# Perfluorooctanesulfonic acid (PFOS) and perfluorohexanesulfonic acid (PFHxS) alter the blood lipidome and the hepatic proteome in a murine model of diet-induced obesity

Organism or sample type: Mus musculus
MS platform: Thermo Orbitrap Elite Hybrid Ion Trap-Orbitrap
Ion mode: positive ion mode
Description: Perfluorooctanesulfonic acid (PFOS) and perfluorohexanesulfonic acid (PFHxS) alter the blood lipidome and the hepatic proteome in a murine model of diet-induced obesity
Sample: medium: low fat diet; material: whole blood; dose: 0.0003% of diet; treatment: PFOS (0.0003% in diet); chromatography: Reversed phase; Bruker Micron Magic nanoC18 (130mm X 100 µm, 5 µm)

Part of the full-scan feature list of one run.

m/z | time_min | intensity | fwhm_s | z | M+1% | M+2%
925.270 | 8.04 | 9.5e2 | 23 | - | - | -
1149.325 | 8.06 | 1.9e3 | 19 | - | - | -
908.239 | 8.06 | 1.2e3 | 13 | 1 | 53 | 52
1224.344 | 8.06 | 9.4e2 | 27 | - | - | -
999.289 | 8.37 | 1.8e3 | 53 | - | - | -
854.246 | 8.37 | 1.7e3 | 58 | - | - | -
356.073 | 8.86 | 4.7e3 | 19 | - | - | -
856.207 | 8.86 | 1.3e3 | 22 | - | - | -
760.822 | 9.25 | 1.4e3 | 76 | - | - | -
708.820 | 9.35 | 1.3e3 | 57 | - | - | -
452.881 | 9.37 | 2.8e3 | 125 | - | - | -
838.838 | 9.37 | 1.5e3 | 81 | - | - | -
521.848 | 9.37 | 1.1e3 | 108 | 1 | 43 | -
657.822 | 9.42 | 1.5e3 | 54 | 1 | 50 | -
845.799 | 9.42 | 1.2e3 | 54 | - | - | -
896.797 | 9.42 | 9.9e2 | 78 | - | - | -
365.105 | 9.45 | 3.2e3 | 78 | - | - | -
709.824 | 9.45 | 1.6e3 | 53 | - | - | -
923.816 | 9.45 | 1.2e3 | 51 | - | - | -
573.850 | 9.45 | 1.1e3 | 80 | - | - | -
793.797 | 9.45 | 1.1e3 | 46 | 1 | 75 | -
631.808 | 9.47 | 1.0e3 | 45 | - | - | -
844.795 | 9.47 | 1.0e3 | 48 | - | - | -
572.845 | 9.49 | 1.2e3 | 95 | - | - | -
855.207 | 9.58 | 2.7e3 | 9 | - | - | -
566.828 | 9.58 | 1.1e3 | 66 | - | - | -
488.872 | 9.60 | 1.1e3 | 22 | - | - | -
430.888 | 9.64 | 1.8e4 | 9 | 1 | 9 | 81
428.891 | 9.64 | 8.8e3 | 9 | 1 | 12 | -
434.882 | 9.64 | 6.8e3 | 9 | - | - | -
452.870 | 9.64 | 6.6e3 | 9 | - | - | -
454.867 | 9.64 | 5.6e3 | 9 | - | - | -
450.873 | 9.64 | 3.3e3 | 9 | - | - | -
456.864 | 9.64 | 2.2e3 | 9 | - | - | -
436.879 | 9.64 | 1.6e3 | 9 | - | - | -
754.805 | 9.70 | 1.0e3 | 102 | - | - | -
624.847 | 9.79 | 1.2e3 | 104 | - | - | -
618.830 | 9.79 | 1.1e3 | 60 | - | - | -
1221.346 | 9.96 | 9.9e2 | 12 | 1 | 75 | -
430.888 | 10.07 | 1.8e4 | 8 | 1 | 9 | 83
428.891 | 10.07 | 8.6e3 | 8 | 1 | 8 | -
452.870 | 10.07 | 7.8e3 | 7 | - | - | -
434.882 | 10.07 | 6.1e3 | 8 | - | - | -
454.867 | 10.07 | 5.3e3 | 7 | - | - | -
450.873 | 10.07 | 3.2e3 | 7 | - | - | -
456.864 | 10.07 | 2.6e3 | 8 | - | - | -
436.879 | 10.07 | 1.6e3 | 11 | - | - | -
469.106 | 10.12 | 9.7e2 | 8 | - | - | -
851.251 | 10.23 | 1.0e4 | 12 | 1 | 65 | 35
815.214 | 10.23 | 6.6e3 | 11 | - | - | -
816.214 | 10.23 | 5.5e3 | 11 | 1 | 70 | 34
855.207 | 10.23 | 3.8e3 | 14 | 1 | 64 | 66
1112.289 | 10.23 | 3.5e3 | 9 | 1 | 78 | 56
1147.326 | 10.23 | 3.0e3 | 13 | - | - | -
1111.289 | 10.23 | 2.8e3 | 14 | - | - | -
1146.325 | 10.23 | 2.5e3 | 20 | - | - | -
852.230 | 10.23 | 2.0e3 | 20 | 1 | 64 | 52
1037.270 | 10.23 | 2.0e3 | 11 | 1 | 84 | -
963.251 | 10.23 | 1.9e3 | 14 | 1 | 70 | 48
362.024 | 10.23 | 1.9e3 | 309 | - | - | -
1072.307 | 10.23 | 1.8e3 | 20 | - | - | -
1074.307 | 10.23 | 1.4e3 | 14 | - | - | -
1220.345 | 10.23 | 1.4e3 | 13 | - | - | -
799.183 | 10.23 | 1.3e3 | 14 | - | - | -
1000.289 | 10.23 | 1.2e3 | 20 | - | - | -
1222.345 | 10.23 | 1.1e3 | 14 | - | - | -
998.288 | 10.23 | 1.0e3 | 20 | 1 | 94 | -
395.080 | 10.35 | 1.7e3 | 108 | - | - | -
358.071 | 10.38 | 1.4e3 | 74 | - | - | -
760.219 | 10.68 | 1.3e3 | 293 | 1 | 44 | -
428.891 | 10.74 | 5.3e3 | 35 | 1 | 11 | -
818.212 | 10.74 | 1.0e3 | 15 | - | - | -
433.889 | 10.74 | 9.9e2 | 11 | - | - | -
505.087 | 10.76 | 9.8e3 | 396 | 1 | 35 | -
527.069 | 10.76 | 2.1e3 | 309 | - | - | -
469.329 | 10.76 | 1.5e3 | 67 | - | - | -
431.892 | 10.76 | 1.1e3 | 33 | - | - | -
1146.327 | 10.81 | 9.5e2 | 17 | 1 | 73 | 84
852.248 | 10.83 | 2.1e3 | 17 | - | - | -
469.082 | 10.83 | 1.6e3 | 321 | - | - | -
417.040 | 10.83 | 1.1e3 | 11 | - | - | -
815.214 | 10.86 | 2.8e3 | 11 | - | - | -
653.142 | 10.86 | 1.2e3 | 57 | - | - | -
459.172 | 10.97 | 1.5e3 | 374 | - | - | -
454.867 | 11.12 | 3.3e3 | 12 | - | - | -
655.122 | 11.12 | 9.7e2 | 94 | 1 | 49 | -
815.214 | 11.16 | 2.4e3 | 11 | - | - | -
816.214 | 11.16 | 2.3e3 | 8 | - | - | -
353.057 | 11.30 | 1.1e3 | 48 | - | - | -
430.888 | 11.37 | 1.4e4 | 17 | 1 | 10 | 89
428.891 | 11.37 | 7.4e3 | 12 | 1 | 8 | -
452.870 | 11.37 | 5.6e3 | 10 | - | - | -
434.882 | 11.37 | 5.3e3 | 12 | 1 | 12 | 22
454.867 | 11.37 | 4.4e3 | 9 | - | - | -
450.873 | 11.37 | 3.0e3 | 10 | - | - | -
456.864 | 11.37 | 1.9e3 | 9 | - | - | -
360.032 | 11.37 | 1.6e3 | 17 | - | - | -
352.055 | 11.37 | 9.5e2 | 50 | - | - | -
815.214 | 11.40 | 9.9e3 | 7 | 1 | 72 | 49
356.073 | 11.40 | 5.4e3 | 17 | - | - | -
853.250 | 11.40 | 2.6e3 | 21 | 1 | 56 | -
855.206 | 11.40 | 2.5e3 | 15 | - | - | -
856.206 | 11.40 | 2.2e3 | 11 | - | - | -
1037.270 | 11.40 | 1.4e3 | 12 | 1 | 89 | -
889.233 | 11.40 | 1.3e3 | 26 | 1 | 85 | 66
963.251 | 11.40 | 1.3e3 | 12 | - | - | -
965.249 | 11.40 | 1.2e3 | 8 | - | - | -
1000.287 | 11.40 | 1.1e3 | 17 | - | - | -
595.137 | 11.40 | 9.8e2 | 21 | - | - | -
850.251 | 11.47 | 8.8e3 | 21 | 1 | 80 | 61
394.082 | 11.47 | 2.4e3 | 174 | - | - | -
1146.325 | 11.47 | 2.2e3 | 17 | - | - | -
998.289 | 11.47 | 1.2e3 | 12 | - | - | -
654.124 | 11.52 | 1.3e3 | 287 | - | - | -
601.087 | 11.59 | 1.9e3 | 329 | - | - | -
373.104 | 11.61 | 3.4e3 | 182 | - | - | -
653.124 | 11.61 | 2.3e3 | 349 | - | - | -
582.102 | 11.65 | 1.1e3 | 181 | - | - | -
522.113 | 11.75 | 1.6e3 | 271 | - | - | -
555.173 | 11.75 | 1.2e3 | 78 | - | - | -
534.191 | 11.75 | 9.7e2 | 40 | - | - | -
483.076 | 11.80 | 1.2e3 | 83 | - | - | -
441.298 | 11.82 | 3.6e3 | 148 | 1 | 30 | -
449.114 | 11.84 | 3.8e3 | 940 | - | - | -
469.329 | 11.84 | 1.7e3 | 37 | - | - | -
507.083 | 11.88 | 2.5e3 | 383 | - | - | -
418.995 | 11.88 | 2.3e3 | 71 | - | - | -
1111.288 | 11.88 | 1.4e3 | 16 | - | - | -
369.121 | 11.92 | 1.7e3 | 147 | - | - | -
602.088 | 11.92 | 9.4e2 | 141 | 1 | 58 | -
529.072 | 11.94 | 1.0e3 | 164 | 1 | 31 | -
581.102 | 11.96 | 2.9e3 | 353 | - | - | -
597.132 | 12.03 | 1.1e3 | 221 | - | - | -
815.214 | 12.05 | 5.5e3 | 12 | 1 | 69 | 47
689.158 | 12.11 | 1.9e3 | 47 | - | - | -
430.888 | 12.16 | 1.1e4 | 11 | 1 | 10 | 83
393.297 | 12.16 | 1.1e4 | 72 | 1 | 26 | -
428.891 | 12.16 | 5.6e3 | 11 | 1 | 9 | -
414.270 | 12.16 | 4.7e3 | 219 | - | - | -
452.870 | 12.16 | 4.1e3 | 10 | - | - | -
434.882 | 12.16 | 4.0e3 | 11 | - | - | -
454.867 | 12.16 | 3.3e3 | 11 | - | - | -
371.316 | 12.16 | 3.1e3 | 28 | 1 | 24 | -
456.864 | 12.16 | 1.5e3 | 10 | - | - | -
447.346 | 12.16 | 1.2e3 | 40 | - | - | -
597.152 | 12.18 | 9.8e2 | 127 | - | - | -
392.288 | 12.23 | 1.7e3 | 179 | - | - | -
465.143 | 12.27 | 2.5e3 | 371 | - | - | -
815.214 | 12.33 | 4.4e3 | 7 | - | - | -
850.251 | 12.33 | 4.0e3 | 16 | - | - | -
816.214 | 12.33 | 3.9e3 | 5 | 1 | 64 | -
481.154 | 12.50 | 1.2e3 | 215 | - | - | -
816.214 | 12.63 | 2.5e3 | 14 | 1 | 75 | 36
469.105 | 12.63 | 1.4e3 | 16 | - | - | -
850.251 | 12.69 | 5.9e3 | 13 | 1 | 62 | 51
816.214 | 13.05 | 2.3e3 | 10 | 1 | 64 | -
448.099 | 13.05 | 9.6e2 | 32 | - | - | -
436.879 | 13.09 | 1.2e3 | 9 | - | - | -
430.888 | 13.11 | 1.3e4 | 9 | 1 | 9 | 88
428.891 | 13.11 | 6.3e3 | 9 | - | - | -
452.870 | 13.11 | 5.1e3 | 7 | - | - | -
434.882 | 13.11 | 4.5e3 | 9 | - | - | -
454.867 | 13.11 | 3.4e3 | 9 | - | - | -
450.873 | 13.11 | 3.2e3 | 7 | - | - | -
456.864 | 13.11 | 1.9e3 | 7 | - | - | -
452.881 | 13.14 | 1.7e3 | 15 | - | - | -
596.132 | 13.19 | 2.3e3 | 280 | - | - | -
418.033 | 13.19 | 1.6e3 | 73 | - | - | -
407.096 | 13.19 | 1.0e3 | 34 | - | - | -
448.116 | 13.21 | 1.1e4 | 927 | - | - | -
542.120 | 13.21 | 4.8e3 | 327 | - | - | -
425.287 | 13.21 | 3.3e3 | 323 | - | - | -
350.987 | 13.21 | 1.4e3 | 154 | - | - | -
543.117 | 13.23 | 3.6e3 | 226 | 1 | 37 | -
425.215 | 13.23 | 1.4e3 | 167 | - | - | -
476.199 | 13.23 | 1.4e3 | 106 | - | - | -
471.096 | 13.23 | 1.2e3 | 33 | - | - | -
817.212 | 13.28 | 1.4e3 | 21 | - | - | -
557.095 | 13.31 | 1.0e3 | 216 | - | - | -
426.291 | 13.35 | 1.1e3 | 59 | - | - | -
580.105 | 13.37 | 4.1e3 | 520 | - | - | -
464.143 | 13.39 | 1.0e4 | 927 | - | - | -
466.140 | 13.39 | 1.2e3 | 112 | - | - | -
492.052 | 13.39 | 1.1e3 | 182 | - | - | -
447.123 | 13.43 | 6.2e3 | 733 | - | - | -
395.062 | 13.43 | 1.3e3 | 266 | - | - | -
617.136 | 13.48 | 1.3e3 | 205 | - | - | -
470.098 | 13.56 | 2.5e3 | 305 | - | - | -
608.210 | 13.56 | 9.8e2 | 288 | - | - | -
419.316 | 13.61 | 1.8e3 | 68 | - | - | -
690.159 | 13.61 | 1.1e3 | 93 | - | - | -
551.218 | 13.61 | 1.1e3 | 66 | - | - | -
361.147 | 13.65 | 9.7e2 | 10 | - | - | -
454.867 | 13.69 | 3.0e3 | 9 | - | - | -
464.150 | 13.74 | 1.1e3 | 14 | - | - | -
430.888 | 13.78 | 1.2e4 | 13 | 1 | 9 | 83
428.891 | 13.78 | 5.8e3 | 8 | - | - | -
434.882 | 13.78 | 4.0e3 | 15 | - | - | -
450.873 | 13.78 | 1.8e3 | 22 | - | - | -
436.880 | 13.78 | 1.1e3 | 6 | - | - | -
